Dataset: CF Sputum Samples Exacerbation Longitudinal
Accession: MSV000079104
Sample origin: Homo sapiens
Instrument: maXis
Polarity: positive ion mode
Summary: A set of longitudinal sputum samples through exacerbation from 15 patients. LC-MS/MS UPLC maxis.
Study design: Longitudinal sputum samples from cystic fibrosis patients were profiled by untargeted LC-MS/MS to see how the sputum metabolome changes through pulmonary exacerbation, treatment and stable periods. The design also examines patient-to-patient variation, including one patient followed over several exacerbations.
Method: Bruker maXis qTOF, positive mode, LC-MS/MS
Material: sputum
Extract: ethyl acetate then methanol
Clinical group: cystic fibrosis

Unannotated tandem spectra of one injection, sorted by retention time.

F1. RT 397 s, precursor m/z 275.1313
[99.9882, 58]  [104.1085, 50]  [134.9425, 63]  [136.9333, 90]  [154.9425, 94]  [158.9279, 69]  [162.9487, 66]  [184.0735, 52]  [186.9211, 54]  [194.9388, 62]  [202.0898, 66]  [208.0432, 51]  [212.9170, 62]  [213.8793, 52]  [214.9147, 59]  [216.9199, 50]  [216.9668, 52]  [220.1798, 62]  [228.9791, 100]  [230.9304, 55]  [234.9590, 88]  [254.0083, 54]

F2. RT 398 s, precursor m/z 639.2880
[194.9452, 18]  [228.9819, 20]  [238.0247, 19]  [298.9921, 20]  [316.9906, 19]  [332.9402, 21]  [373.0262, 20]  [379.3372, 21]  [391.0446, 34]  [404.8610, 19]  [459.7331, 19]  [460.2368, 19]  [460.8219, 21]  [477.2337, 38]  [495.2467, 47]  [513.2556, 31]  [513.7676, 22]  [549.2435, 25]  [579.1693, 19]  [583.2428, 20]  [595.8354, 19]  [639.2897, 100]

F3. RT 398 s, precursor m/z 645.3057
[178.9964, 22]  [216.9874, 30]  [217.9823, 20]  [234.9994, 39]  [286.9922, 100]  [298.9877, 24]  [342.3300, 20]  [359.0489, 23]  [367.1721, 22]  [379.0388, 19]  [413.7975, 24]  [438.3778, 22]  [459.2169, 23]  [459.9806, 19]  [465.2366, 94]  [466.2551, 37]  [466.8698, 21]  [484.2481, 30]  [502.8063, 27]  [544.7844, 23]  [561.3430, 20]  [645.2991, 100]

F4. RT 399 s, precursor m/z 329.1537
[136.9373, 60]  [175.0431, 64]  [196.1029, 47]  [199.0008, 50]  [210.0517, 51]  [219.9555, 51]  [226.9031, 82]  [230.8880, 45]  [237.8989, 52]  [240.2702, 80]  [242.9247, 45]  [244.9164, 75]  [248.9399, 41]  [250.1187, 62]  [262.9311, 100]  [287.3276, 42]  [290.8977, 48]  [298.9326, 42]  [302.9063, 48]  [309.2292, 47]  [313.2000, 57]  [316.0099, 61]

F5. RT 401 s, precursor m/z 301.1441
[95.0846, 27]  [136.9322, 100]  [154.9422, 52]  [172.9624, 37]  [185.9157, 28]  [192.9539, 28]  [194.9092, 64]  [200.9540, 33]  [206.8822, 28]  [212.9167, 50]  [213.8647, 35]  [213.9229, 28]  [214.9212, 29]  [224.9391, 32]  [225.8893, 28]  [226.9053, 32]  [232.9277, 27]  [244.9305, 42]  [250.9427, 39]  [251.9128, 28]  [252.9165, 31]  [271.9435, 35]

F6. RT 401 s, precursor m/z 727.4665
[135.0573, 7]  [172.0699, 10]  [184.0759, 7]  [203.0614, 7]  [231.1028, 7]  [301.1389, 10]  [306.0108, 7]  [317.1572, 7]  [337.2756, 10]  [413.2632, 8]  [466.7924, 7]  [477.2213, 6]  [515.1534, 7]  [545.2072, 7]  [586.7374, 10]  [592.2701, 6]  [603.7460, 7]  [612.7576, 8]  [668.4867, 7]  [695.3226, 6]  [701.8453, 6]  [727.4640, 100]

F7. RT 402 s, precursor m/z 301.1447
[118.9205, 11]  [136.9319, 100]  [150.9664, 11]  [154.9426, 68]  [172.9538, 19]  [174.9487, 10]  [180.9528, 9]  [190.9669, 17]  [192.9545, 16]  [194.9091, 15]  [205.0885, 9]  [210.9676, 19]  [212.9228, 11]  [228.9770, 14]  [230.9001, 8]  [230.9282, 17]  [234.9032, 9]  [245.8970, 9]  [249.9330, 10]  [252.9500, 9]  [271.1367, 11]  [276.1507, 8]

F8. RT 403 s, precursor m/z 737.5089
[140.1441, 9]  [184.0745, 100]  [185.0829, 24]  [225.1840, 8]  [253.1146, 8]  [300.9973, 7]  [424.9070, 8]  [452.8419, 10]  [477.0517, 8]  [484.2291, 9]  [496.3297, 10]  [516.8080, 7]  [528.8259, 7]  [595.4225, 9]  [600.3131, 8]  [623.7880, 10]  [629.8569, 8]  [634.7411, 9]  [691.3870, 8]  [734.5723, 18]  [734.7209, 8]  [737.5091, 70]

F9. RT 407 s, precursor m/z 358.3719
[102.0914, 9]  [106.0872, 16]  [194.9452, 6]  [197.1326, 6]  [198.7679, 6]  [233.0675, 6]  [255.0466, 6]  [267.9249, 6]  [268.9162, 6]  [268.9488, 7]  [271.9796, 6]  [280.1603, 6]  [299.9176, 6]  [308.9108, 8]  [313.2220, 6]  [314.3423, 8]  [320.8575, 7]  [336.9869, 6]  [339.2668, 6]  [340.3628, 17]  [341.3690, 14]  [358.3697, 100]

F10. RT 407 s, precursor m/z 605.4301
[175.0247, 7]  [184.0804, 9]  [256.9093, 8]  [264.9363, 8]  [283.2334, 7]  [324.0632, 7]  [342.3015, 8]  [416.3275, 8]  [429.2956, 7]  [440.3384, 9]  [441.7930, 8]  [462.8598, 8]  [478.2348, 9]  [481.9020, 7]  [489.7453, 9]  [506.3021, 12]  [545.2143, 11]  [546.3556, 7]  [564.2561, 7]  [603.2668, 7]  [603.4435, 7]  [605.4301, 100]

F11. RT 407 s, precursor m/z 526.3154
[99.9902, 5]  [104.1042, 5]  [106.0516, 5]  [123.1214, 5]  [125.0011, 9]  [155.0107, 11]  [183.2147, 5]  [184.0739, 100]  [186.0786, 6]  [197.1298, 5]  [267.2720, 8]  [269.8569, 5]  [341.3115, 42]  [342.3113, 15]  [388.3519, 6]  [395.4831, 6]  [410.8514, 5]  [465.2433, 14]  [466.2457, 5]  [477.2274, 5]  [486.6715, 7]  [508.4898, 5]

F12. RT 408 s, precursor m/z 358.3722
[90.9807, 23]  [102.0947, 22]  [163.9243, 29]  [187.0136, 20]  [204.8804, 19]  [210.9671, 22]  [231.0362, 29]  [258.8940, 18]  [260.9475, 30]  [269.9201, 45]  [281.8818, 27]  [290.8976, 27]  [291.8931, 21]  [292.8800, 19]  [294.9237, 20]  [297.9872, 19]  [320.8932, 26]  [328.3839, 28]  [331.2320, 19]  [339.8719, 19]  [340.3583, 37]  [358.3730, 100]

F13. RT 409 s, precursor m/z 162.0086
[94.0627, 48]  [104.0181, 46]  [106.9697, 46]  [116.9360, 45]  [119.0742, 43]  [119.9946, 7]  [124.9767, 63]  [127.9420, 51]  [134.0969, 36]  [134.9487, 88]  [135.1072, 100]  [136.9472, 47]  [140.9605, 39]  [142.9856, 55]  [145.0745, 40]  [146.0947, 40]  [151.9927, 51]  [152.9487, 56]

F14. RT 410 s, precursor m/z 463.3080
[108.9570, 19]  [140.9558, 16]  [171.1158, 17]  [224.9720, 16]  [235.1015, 16]  [242.8977, 22]  [268.8901, 22]  [294.3203, 24]  [300.8661, 21]  [306.2407, 16]  [328.9432, 16]  [331.8770, 16]  [339.2281, 17]  [356.8612, 16]  [357.2448, 22]  [359.2639, 18]  [372.8762, 19]  [401.3225, 18]  [416.1854, 20]  [455.1955, 23]  [461.2978, 18]  [463.3041, 100]

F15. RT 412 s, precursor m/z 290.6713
[112.9936, 100]  [150.0386, 68]  [155.8196, 69]  [167.0451, 66]  [170.9310, 70]  [184.0797, 99]  [185.0781, 76]  [188.9209, 65]  [196.9259, 59]  [209.0175, 65]  [211.9771, 58]  [215.9098, 58]  [227.1984, 59]  [234.9184, 74]  [240.1018, 64]  [240.9414, 67]  [241.9340, 66]  [243.9223, 62]  [244.0280, 61]  [251.9192, 86]  [267.2673, 58]  [269.9354, 88]

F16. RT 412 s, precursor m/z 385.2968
[133.0251, 13]  [147.9591, 11]  [154.9439, 13]  [184.0831, 12]  [206.8966, 12]  [216.9874, 12]  [222.8754, 13]  [260.9193, 14]  [264.8488, 14]  [273.1296, 15]  [277.8997, 14]  [282.1392, 15]  [285.9764, 14]  [290.9282, 13]  [292.9549, 13]  [318.8607, 15]  [329.8968, 12]  [336.9285, 14]  [341.3853, 13]  [361.2470, 12]  [382.4250, 12]  [385.2964, 100]

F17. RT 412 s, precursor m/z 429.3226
[91.0528, 20]  [158.9655, 29]  [167.0426, 27]  [174.1457, 33]  [190.9093, 23]  [240.9290, 23]  [261.1431, 22]  [278.9092, 21]  [282.9889, 26]  [297.2043, 20]  [304.3524, 21]  [320.3943, 21]  [331.2189, 33]  [332.9039, 27]  [339.2245, 36]  [340.2169, 21]  [344.0970, 20]  [345.2387, 21]  [357.2599, 22]  [385.2715, 22]  [419.2686, 22]  [429.3204, 100]

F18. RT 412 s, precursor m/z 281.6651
[112.9915, 52]  [125.0013, 36]  [130.0270, 35]  [139.0319, 23]  [149.0288, 20]  [154.9445, 21]  [158.0383, 21]  [162.9447, 33]  [180.9595, 46]  [184.0743, 100]  [190.9621, 19]  [192.9615, 37]  [205.9073, 20]  [210.9684, 33]  [236.9890, 21]  [240.0340, 25]  [241.1267, 19]  [246.1155, 20]  [260.9218, 21]  [269.9248, 51]  [273.8965, 20]  [279.1319, 19]

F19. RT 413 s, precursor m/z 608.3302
[104.1090, 93]  [105.1109, 17]  [268.0300, 23]  [294.0426, 20]  [416.8312, 17]  [437.2368, 17]  [449.2450, 21]  [459.1956, 16]  [470.3508, 19]  [477.2283, 28]  [483.9707, 19]  [503.2397, 25]  [506.2917, 46]  [507.2982, 18]  [559.2938, 18]  [562.3214, 45]  [563.3284, 38]  [567.7978, 18]  [595.9568, 19]  [605.4272, 97]  [606.4357, 100]  [608.3318, 46]

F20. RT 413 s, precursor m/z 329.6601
[98.9818, 31]  [112.9897, 33]  [139.0343, 33]  [158.0410, 31]  [158.9630, 32]  [167.0451, 42]  [172.1248, 28]  [184.0738, 100]  [192.9557, 30]  [210.9655, 33]  [224.9153, 41]  [240.0309, 33]  [240.1082, 45]  [250.9188, 38]  [256.0073, 34]  [262.9317, 28]  [270.3205, 41]  [282.1492, 34]  [292.0359, 34]  [296.0574, 32]  [300.9007, 35]  [318.9887, 30]

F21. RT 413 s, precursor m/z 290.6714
[104.1086, 40]  [145.0180, 57]  [158.0374, 41]  [159.0559, 56]  [167.0421, 58]  [173.0137, 48]  [184.0763, 100]  [185.9456, 50]  [188.9783, 39]  [205.0970, 52]  [207.9341, 43]  [216.9316, 41]  [222.0294, 42]  [228.9843, 50]  [235.9353, 53]  [248.9052, 47]  [249.9299, 42]  [250.9535, 49]  [260.9154, 45]  [269.0663, 65]  [279.0834, 40]  [284.9475, 40]

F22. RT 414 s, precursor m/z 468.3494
[111.1219, 29]  [112.1270, 25]  [124.0185, 30]  [142.0282, 28]  [155.0069, 29]  [224.9153, 29]  [240.0432, 38]  [282.1760, 38]  [294.3171, 100]  [295.3183, 46]  [297.8944, 29]  [312.3311, 55]  [313.3393, 27]  [324.8770, 29]  [328.2289, 24]  [351.1956, 36]  [358.1783, 25]  [370.8820, 36]  [392.2905, 25]  [397.0282, 31]  [422.8583, 26]  [430.8392, 25]

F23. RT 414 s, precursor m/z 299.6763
[104.1083, 35]  [112.9921, 33]  [119.9684, 36]  [158.0417, 40]  [161.0702, 33]  [162.9498, 31]  [178.1135, 33]  [184.0760, 100]  [192.9632, 35]  [194.9154, 31]  [210.9684, 33]  [218.9148, 35]  [228.9988, 35]  [232.9271, 35]  [236.9758, 32]  [242.9070, 36]  [247.1500, 33]  [252.9373, 33]  [254.9925, 45]  [296.0682, 32]  [296.9128, 36]  [298.1418, 32]

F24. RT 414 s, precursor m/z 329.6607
[112.9927, 68]  [131.0834, 64]  [136.9326, 65]  [168.0498, 85]  [180.9557, 65]  [184.0750, 70]  [214.9196, 69]  [221.1111, 67]  [227.8919, 73]  [236.9911, 82]  [252.9477, 70]  [261.9323, 75]  [270.3221, 72]  [271.9337, 85]  [284.7426, 95]  [287.3108, 69]  [290.8977, 65]  [291.1718, 76]  [298.8983, 100]  [299.1254, 65]  [304.0470, 88]  [312.0309, 67]

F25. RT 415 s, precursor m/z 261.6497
[130.9991, 33]  [134.9425, 33]  [136.9284, 50]  [143.9941, 28]  [149.1015, 33]  [152.9560, 28]  [154.9405, 55]  [162.9393, 28]  [164.9323, 30]  [196.9846, 28]  [198.9363, 29]  [200.9292, 38]  [209.9219, 32]  [212.9402, 42]  [216.9681, 28]  [221.9493, 28]  [222.1876, 28]  [224.9153, 32]  [226.9435, 32]  [236.9496, 100]  [251.0102, 30]  [254.9575, 47]

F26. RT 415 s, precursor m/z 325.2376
[104.1054, 18]  [123.0794, 18]  [129.0701, 23]  [139.0343, 19]  [141.9784, 27]  [178.1374, 19]  [185.2190, 21]  [186.2227, 100]  [187.2233, 39]  [196.9510, 18]  [198.9132, 29]  [210.9121, 19]  [218.8971, 23]  [224.0952, 23]  [252.9120, 18]  [253.0988, 27]  [260.9411, 28]  [262.9343, 43]  [275.0802, 17]  [276.9649, 18]  [281.0905, 19]  [290.9384, 21]

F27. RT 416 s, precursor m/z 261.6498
[136.9309, 100]  [143.9893, 59]  [154.9499, 51]  [172.1300, 52]  [180.9160, 53]  [180.9509, 43]  [182.9373, 40]  [193.0824, 43]  [196.9846, 45]  [200.9252, 44]  [201.9540, 42]  [204.9403, 56]  [211.9742, 50]  [213.9293, 53]  [216.9346, 38]  [216.9639, 43]  [218.9380, 79]  [223.1072, 39]  [226.9225, 48]  [236.9505, 98]  [254.9643, 91]  [260.1220, 37]

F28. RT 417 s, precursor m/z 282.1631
[98.9758, 20]  [104.1081, 26]  [118.9193, 35]  [121.1014, 21]  [136.9326, 100]  [140.9251, 25]  [150.8906, 30]  [153.0471, 23]  [154.9378, 41]  [162.9473, 32]  [165.0244, 24]  [172.9508, 49]  [180.1245, 25]  [194.9202, 37]  [203.0869, 26]  [213.9539, 23]  [236.9176, 21]  [239.9230, 25]  [242.9442, 29]  [252.9816, 25]  [255.0211, 24]  [269.9321, 21]

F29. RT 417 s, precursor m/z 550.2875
[104.1095, 16]  [161.9605, 25]  [176.9944, 19]  [179.9758, 17]  [184.0737, 17]  [208.0002, 16]  [298.9086, 18]  [343.2595, 18]  [405.4957, 20]  [424.4887, 20]  [436.0308, 17]  [441.8348, 17]  [443.2256, 50]  [443.4091, 17]  [461.2411, 39]  [479.2438, 100]  [480.2402, 41]  [480.7406, 17]  [481.2625, 26]  [504.2825, 47]  [505.2867, 18]  [523.3037, 17]

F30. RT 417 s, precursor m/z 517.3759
[111.1072, 12]  [139.0061, 13]  [184.0783, 15]  [195.1064, 19]  [294.3259, 17]  [321.2070, 13]  [336.1727, 15]  [340.9258, 14]  [344.3297, 15]  [360.8575, 19]  [362.3373, 17]  [366.8670, 16]  [370.9763, 12]  [420.8472, 13]  [443.8409, 14]  [450.8325, 14]  [457.9597, 15]  [475.2893, 14]  [476.2957, 16]  [476.9778, 17]  [500.8179, 14]  [517.3770, 100]

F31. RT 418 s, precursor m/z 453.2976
[133.0825, 11]  [144.0782, 13]  [148.0341, 11]  [157.0542, 13]  [209.0779, 10]  [223.2083, 10]  [280.3136, 12]  [283.8869, 10]  [329.9944, 11]  [333.6560, 11]  [339.8610, 15]  [375.8644, 11]  [384.0341, 11]  [388.8969, 17]  [401.8490, 15]  [413.2651, 11]  [423.3332, 10]  [433.7191, 13]  [435.3578, 11]  [450.7903, 13]  [451.3032, 28]  [453.2961, 100]

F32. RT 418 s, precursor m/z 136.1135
[91.0566, 29]  [97.9903, 21]  [100.9957, 33]  [106.0637, 23]  [116.9309, 48]  [117.9346, 19]  [120.0794, 31]  [121.0888, 100]  [133.0848, 18]  [133.9840, 4]  [134.1038, 24]  [136.1105, 53]

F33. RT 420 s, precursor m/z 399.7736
[123.1169, 21]  [125.0081, 22]  [188.0976, 20]  [198.9728, 23]  [226.0688, 28]  [271.1662, 23]  [286.0538, 22]  [295.1988, 23]  [307.2829, 21]  [311.9544, 21]  [313.2056, 47]  [315.2179, 20]  [321.2156, 65]  [322.2165, 31]  [327.8900, 25]  [331.2207, 57]  [332.2288, 47]  [336.2055, 20]  [339.2238, 100]  [357.2451, 29]  [358.2445, 21]  [372.7840, 23]

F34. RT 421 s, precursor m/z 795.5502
[146.9779, 9]  [184.0725, 54]  [184.2155, 5]  [354.8714, 6]  [478.3305, 6]  [502.3333, 6]  [504.3515, 6]  [505.3353, 6]  [524.8517, 6]  [536.3260, 7]  [606.5551, 6]  [653.7391, 7]  [654.7318, 7]  [662.7205, 6]  [696.1573, 8]  [728.6860, 7]  [735.5464, 6]  [737.5881, 5]  [782.5474, 6]  [792.6083, 6]  [793.5960, 11]  [795.5541, 100]

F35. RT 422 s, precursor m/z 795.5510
[184.0732, 100]  [185.0845, 25]  [318.3173, 13]  [395.7840, 14]  [449.2113, 12]  [454.0794, 24]  [463.2389, 19]  [478.3523, 13]  [589.5388, 13]  [591.3696, 12]  [592.7498, 16]  [593.7774, 15]  [606.5616, 24]  [610.5378, 12]  [616.7447, 13]  [618.7579, 16]  [634.1747, 12]  [733.5273, 18]  [736.5075, 13]  [792.5791, 12]  [792.6343, 12]  [795.5517, 54]

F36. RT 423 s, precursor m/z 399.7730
[104.1034, 21]  [120.0949, 19]  [181.0249, 20]  [216.9785, 21]  [269.9223, 24]  [287.1286, 20]  [295.1999, 36]  [296.8751, 20]  [313.2085, 52]  [321.2123, 60]  [322.2279, 21]  [331.2188, 75]  [338.8711, 26]  [338.9150, 20]  [339.2255, 100]  [340.2425, 21]  [347.3498, 27]  [354.8677, 21]  [357.2321, 67]  [358.2432, 27]  [359.2395, 21]  [368.9016, 22]

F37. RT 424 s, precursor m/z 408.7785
[145.0204, 46]  [207.0999, 43]  [234.9001, 38]  [237.1045, 41]  [290.9248, 48]  [295.1953, 54]  [313.2079, 100]  [314.2117, 78]  [327.8828, 58]  [329.8462, 48]  [331.2170, 58]  [337.1769, 44]  [338.8930, 45]  [339.2250, 42]  [340.2096, 39]  [350.8932, 43]  [354.8800, 88]  [359.2563, 37]  [360.6648, 63]  [361.0201, 50]  [380.8558, 48]  [387.8853, 58]

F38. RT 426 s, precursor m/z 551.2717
[133.0916, 28]  [133.1100, 25]  [167.1506, 30]  [191.0028, 27]  [220.9424, 28]  [220.9661, 30]  [222.2074, 25]  [228.9797, 26]  [305.1689, 25]  [344.0956, 26]  [346.0861, 34]  [363.0991, 25]  [420.7859, 35]  [447.0500, 25]  [459.7384, 28]  [460.2249, 29]  [477.2344, 73]  [478.2430, 62]  [479.3322, 25]  [495.2420, 100]  [496.7509, 26]  [551.2735, 34]

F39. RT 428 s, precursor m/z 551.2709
[95.0865, 21]  [115.0755, 20]  [133.9725, 20]  [177.1136, 21]  [184.0795, 35]  [185.0754, 21]  [248.1899, 22]  [285.0025, 21]  [301.2080, 20]  [333.9178, 20]  [349.1361, 25]  [382.9000, 20]  [411.1298, 19]  [451.8049, 20]  [456.8572, 22]  [459.2198, 100]  [461.2266, 22]  [477.2290, 24]  [478.2151, 26]  [495.2371, 34]  [495.2520, 27]  [551.2683, 34]

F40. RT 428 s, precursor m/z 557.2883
[104.1135, 17]  [105.1109, 17]  [129.0361, 18]  [163.0184, 16]  [180.1058, 14]  [198.9759, 100]  [214.9926, 28]  [225.1123, 16]  [234.9947, 14]  [241.9216, 17]  [248.1961, 14]  [253.0084, 17]  [271.0165, 16]  [341.3166, 19]  [401.0873, 17]  [437.6989, 15]  [447.8243, 14]  [465.2398, 72]  [511.3346, 16]  [519.1543, 14]  [555.4410, 20]  [557.2881, 57]

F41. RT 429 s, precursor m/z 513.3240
[95.0876, 11]  [98.9857, 15]  [103.0441, 10]  [104.1073, 20]  [108.0780, 10]  [173.0280, 19]  [174.0282, 10]  [184.0789, 14]  [185.1215, 12]  [285.2769, 12]  [321.2177, 10]  [341.3072, 100]  [342.3111, 22]  [343.3060, 10]  [390.8306, 12]  [398.1393, 11]  [416.8231, 9]  [432.8036, 10]  [448.8233, 11]  [471.2831, 24]  [487.2776, 12]  [513.3166, 10]

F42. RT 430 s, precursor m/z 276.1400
[99.9862, 46]  [119.0873, 46]  [136.9345, 66]  [140.0452, 67]  [149.0286, 46]  [162.9384, 44]  [174.0729, 60]  [183.0772, 100]  [191.9860, 46]  [198.9216, 48]  [200.9427, 57]  [210.9600, 49]  [212.9228, 54]  [219.1504, 44]  [222.9318, 54]  [223.9298, 46]  [228.9759, 47]  [230.9606, 46]  [239.9415, 45]  [250.9461, 91]  [255.1260, 46]  [260.9250, 61]

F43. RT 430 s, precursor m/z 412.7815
[181.0285, 34]  [184.0735, 38]  [275.8961, 30]  [284.0713, 30]  [307.1922, 31]  [313.2704, 32]  [314.8752, 33]  [321.2082, 35]  [324.2496, 36]  [334.8684, 38]  [335.8772, 35]  [337.2068, 36]  [338.2119, 30]  [339.2267, 100]  [340.2261, 74]  [356.8800, 33]  [357.2329, 50]  [370.8888, 54]  [373.8761, 31]  [383.2973, 41]  [389.9026, 30]  [411.2751, 41]

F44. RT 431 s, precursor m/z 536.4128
[104.1077, 100]  [105.1109, 20]  [124.9967, 26]  [139.0765, 20]  [153.1308, 23]  [176.9932, 20]  [184.0761, 42]  [192.9496, 23]  [195.0049, 43]  [199.0345, 22]  [267.2719, 19]  [270.3214, 20]  [303.9810, 23]  [341.3078, 46]  [397.8812, 20]  [433.9430, 19]  [443.2473, 29]  [457.1423, 19]  [471.2058, 22]  [533.4069, 60]  [534.4084, 33]  [536.4117, 79]

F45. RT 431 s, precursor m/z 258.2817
[111.0842, 38]  [154.9538, 29]  [171.0351, 25]  [185.0430, 41]  [191.1459, 31]  [192.9165, 28]  [198.9171, 38]  [200.9277, 60]  [201.9310, 34]  [208.9427, 34]  [217.9294, 36]  [218.9397, 67]  [219.9997, 37]  [222.9368, 42]  [234.9427, 30]  [235.9414, 26]  [236.9519, 100]  [238.9714, 30]  [241.9526, 28]  [252.9613, 36]  [254.9480, 27]  [254.9734, 26]

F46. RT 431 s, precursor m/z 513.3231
[97.1018, 24]  [104.1054, 24]  [121.0652, 32]  [155.0113, 41]  [176.9891, 25]  [184.0777, 39]  [187.0300, 32]  [245.1704, 33]  [323.2791, 32]  [327.8684, 27]  [341.3087, 100]  [342.3181, 77]  [375.9531, 28]  [382.8143, 33]  [388.8423, 25]  [464.8294, 26]  [468.1890, 29]  [471.2490, 26]  [471.2879, 30]  [472.2951, 25]  [479.2407, 25]  [486.5398, 28]

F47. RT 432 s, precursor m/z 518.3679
[95.0846, 27]  [98.9857, 26]  [127.0207, 28]  [137.1423, 26]  [147.1227, 27]  [155.0150, 54]  [197.0851, 31]  [301.0008, 26]  [334.8785, 26]  [346.3481, 98]  [346.8381, 28]  [347.3553, 75]  [353.8674, 29]  [364.3610, 100]  [378.8528, 30]  [392.8279, 28]  [426.8333, 29]  [437.2410, 34]  [447.8962, 35]  [454.8219, 26]  [459.2596, 31]  [501.3905, 27]

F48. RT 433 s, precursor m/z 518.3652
[119.0851, 14]  [135.1198, 14]  [137.1330, 14]  [146.9827, 14]  [199.0373, 13]  [236.9329, 15]  [248.8958, 17]  [276.2665, 13]  [281.2774, 14]  [311.1500, 16]  [320.3373, 17]  [346.3510, 100]  [348.3520, 20]  [364.3586, 28]  [423.8738, 13]  [424.4231, 19]  [430.8433, 17]  [470.8948, 13]  [472.2951, 13]  [479.3583, 14]  [489.2037, 15]  [500.3707, 13]

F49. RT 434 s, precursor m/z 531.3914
[170.9180, 12]  [184.0723, 10]  [240.0926, 10]  [274.9251, 10]  [279.0421, 10]  [312.9289, 9]  [313.2035, 14]  [321.0858, 12]  [335.6803, 11]  [343.8128, 12]  [360.8538, 14]  [362.8678, 12]  [371.0568, 13]  [387.2545, 10]  [413.8096, 10]  [464.3618, 12]  [471.3008, 11]  [473.3059, 12]  [476.8604, 11]  [517.4235, 12]  [529.3770, 100]  [531.3909, 65]

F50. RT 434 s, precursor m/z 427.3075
[98.9897, 26]  [136.9284, 28]  [163.0154, 26]  [192.0770, 28]  [289.9006, 28]  [295.1801, 27]  [306.2441, 34]  [313.2046, 40]  [321.2174, 31]  [328.9251, 29]  [331.2139, 40]  [335.8881, 34]  [339.2187, 54]  [343.2172, 32]  [354.0771, 30]  [369.0545, 29]  [379.8607, 30]  [393.8739, 26]  [394.8739, 31]  [396.8617, 29]  [419.2849, 29]  [427.3087, 100]

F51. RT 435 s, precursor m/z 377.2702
[133.0939, 23]  [147.0792, 27]  [165.0704, 23]  [180.9588, 27]  [240.8765, 29]  [253.8846, 35]  [255.0179, 24]  [263.8748, 25]  [273.1427, 26]  [274.9020, 32]  [276.8933, 100]  [292.9106, 26]  [294.9012, 45]  [295.3419, 34]  [296.8957, 24]  [310.9222, 30]  [312.9169, 38]  [313.9048, 25]  [321.8922, 28]  [328.8854, 29]  [330.9214, 24]  [354.8902, 28]

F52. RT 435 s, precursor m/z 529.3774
[105.0681, 12]  [124.1237, 12]  [135.0018, 12]  [171.1262, 13]  [189.0796, 10]  [205.0742, 12]  [221.0400, 11]  [237.1137, 11]  [248.0645, 10]  [249.0089, 13]  [257.1326, 10]  [269.0271, 10]  [313.9048, 10]  [340.9184, 10]  [360.8689, 11]  [377.2856, 15]  [415.8322, 15]  [419.8149, 11]  [435.9809, 12]  [487.2820, 14]  [527.3614, 21]  [529.3777, 100]

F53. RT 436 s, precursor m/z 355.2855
[136.9396, 26]  [173.0791, 27]  [197.0600, 30]  [202.9252, 29]  [212.9184, 51]  [214.8875, 34]  [230.9327, 28]  [234.8757, 28]  [246.8935, 34]  [260.9122, 28]  [262.9123, 31]  [276.8920, 30]  [278.8660, 34]  [281.1806, 27]  [284.2860, 32]  [292.9073, 30]  [311.1921, 29]  [312.9113, 27]  [326.1050, 29]  [330.9242, 34]  [338.1643, 35]  [355.2856, 100]

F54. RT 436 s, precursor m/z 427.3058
[125.0044, 60]  [139.0343, 73]  [155.0380, 54]  [163.0210, 100]  [180.9508, 61]  [215.0393, 54]  [272.1667, 56]  [303.0587, 76]  [313.2064, 59]  [321.2012, 59]  [321.2391, 55]  [325.2574, 53]  [327.2237, 55]  [339.8463, 54]  [341.2529, 58]  [344.2078, 68]  [378.8606, 54]  [384.8692, 69]  [386.1039, 54]  [386.7886, 54]  [387.1880, 54]  [422.8337, 58]

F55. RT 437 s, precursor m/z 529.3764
[119.0872, 10]  [187.0354, 9]  [197.0740, 7]  [242.9256, 9]  [265.2733, 9]  [321.2177, 9]  [328.8818, 7]  [341.3080, 9]  [342.3074, 8]  [349.8952, 11]  [358.1030, 7]  [366.0974, 8]  [379.8102, 8]  [387.2389, 9]  [419.1994, 8]  [471.2860, 13]  [478.3537, 10]  [483.2529, 9]  [490.8337, 9]  [499.2692, 8]  [527.3591, 14]  [529.3783, 100]

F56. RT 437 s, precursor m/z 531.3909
[171.0194, 8]  [184.0669, 7]  [206.9710, 7]  [240.9259, 7]  [255.9882, 7]  [263.0544, 9]  [272.9125, 6]  [298.1280, 9]  [318.8892, 6]  [339.2228, 6]  [344.2816, 7]  [364.0212, 6]  [370.2943, 6]  [388.8933, 6]  [396.9092, 6]  [406.8233, 8]  [418.8409, 7]  [430.8102, 6]  [441.1825, 8]  [514.2324, 7]  [529.3720, 62]  [531.3935, 100]

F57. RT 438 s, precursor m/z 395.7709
[172.1221, 68]  [192.9607, 57]  [209.0837, 73]  [221.9286, 69]  [258.9389, 71]  [262.9156, 58]  [276.9020, 73]  [279.1020, 58]  [280.8470, 73]  [292.9038, 60]  [296.1965, 54]  [302.8959, 62]  [310.9043, 62]  [330.9242, 57]  [331.2103, 59]  [332.2252, 71]  [337.8972, 70]  [339.2173, 100]  [340.7641, 80]  [344.8949, 69]  [357.2824, 55]  [394.2486, 56]

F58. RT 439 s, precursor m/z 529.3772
[125.0612, 9]  [134.0923, 9]  [153.0077, 13]  [162.9219, 9]  [236.1983, 11]  [245.1080, 13]  [272.9224, 10]  [286.0404, 9]  [296.8991, 12]  [312.8162, 12]  [312.9148, 11]  [328.9287, 9]  [341.3080, 11]  [359.1093, 12]  [379.3450, 10]  [384.3462, 9]  [434.8846, 10]  [441.4166, 10]  [453.2613, 10]  [504.3381, 9]  [527.3532, 22]  [529.3745, 100]

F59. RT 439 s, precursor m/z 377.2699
[125.0033, 48]  [130.0600, 58]  [162.9422, 42]  [196.1252, 52]  [210.9642, 51]  [211.0711, 44]  [232.9490, 43]  [234.9794, 45]  [244.9211, 48]  [258.8851, 44]  [261.8876, 46]  [265.2377, 54]  [274.8822, 47]  [275.0670, 62]  [276.8876, 92]  [278.8872, 56]  [289.9209, 54]  [294.9040, 100]  [295.2006, 46]  [313.2184, 76]  [314.9118, 51]  [334.1942, 65]

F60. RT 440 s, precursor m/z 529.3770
[244.9211, 7]  [245.1143, 6]  [252.2825, 6]  [262.8994, 7]  [279.0355, 6]  [299.0256, 7]  [307.7086, 7]  [319.1913, 6]  [321.2097, 7]  [326.8781, 6]  [327.2345, 7]  [349.8579, 6]  [364.8685, 6]  [365.9299, 7]  [383.9990, 8]  [396.9806, 6]  [432.2903, 6]  [440.3134, 7]  [458.8289, 7]  [468.3631, 8]  [485.2807, 9]  [529.3751, 100]

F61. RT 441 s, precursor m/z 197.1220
[96.0515, 23]  [111.1177, 16]  [113.9871, 16]  [116.9791, 27]  [121.0302, 20]  [124.1237, 24]  [134.9440, 26]  [135.0018, 19]  [138.9560, 19]  [139.0718, 19]  [140.9581, 26]  [156.9637, 100]  [157.9634, 36]  [159.9960, 19]  [162.0644, 16]  [171.0299, 22]  [174.9750, 52]  [175.0115, 19]  [181.9883, 17]  [188.9455, 21]  [194.9158, 20]  [194.9952, 23]

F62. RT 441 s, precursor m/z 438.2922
[175.1169, 38]  [177.1030, 38]  [237.1719, 45]  [247.2439, 41]  [266.2808, 41]  [267.1144, 36]  [300.0589, 51]  [301.2046, 42]  [316.2965, 38]  [331.2211, 39]  [337.2169, 68]  [338.8710, 48]  [361.8925, 34]  [368.8825, 43]  [373.2150, 34]  [374.8773, 41]  [392.7769, 34]  [399.7532, 35]  [420.8363, 37]  [421.2964, 34]  [436.1555, 36]  [438.2861, 100]

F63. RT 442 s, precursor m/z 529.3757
[120.9711, 7]  [128.9525, 5]  [173.0896, 5]  [184.0736, 6]  [207.1056, 7]  [230.2141, 6]  [233.1951, 5]  [264.2726, 6]  [273.1822, 6]  [286.0370, 6]  [287.1758, 6]  [309.2852, 5]  [342.3273, 6]  [369.3375, 7]  [380.8815, 5]  [431.8105, 6]  [452.7911, 5]  [457.9596, 6]  [478.3491, 8]  [503.8019, 6]  [527.3539, 7]  [529.3760, 100]
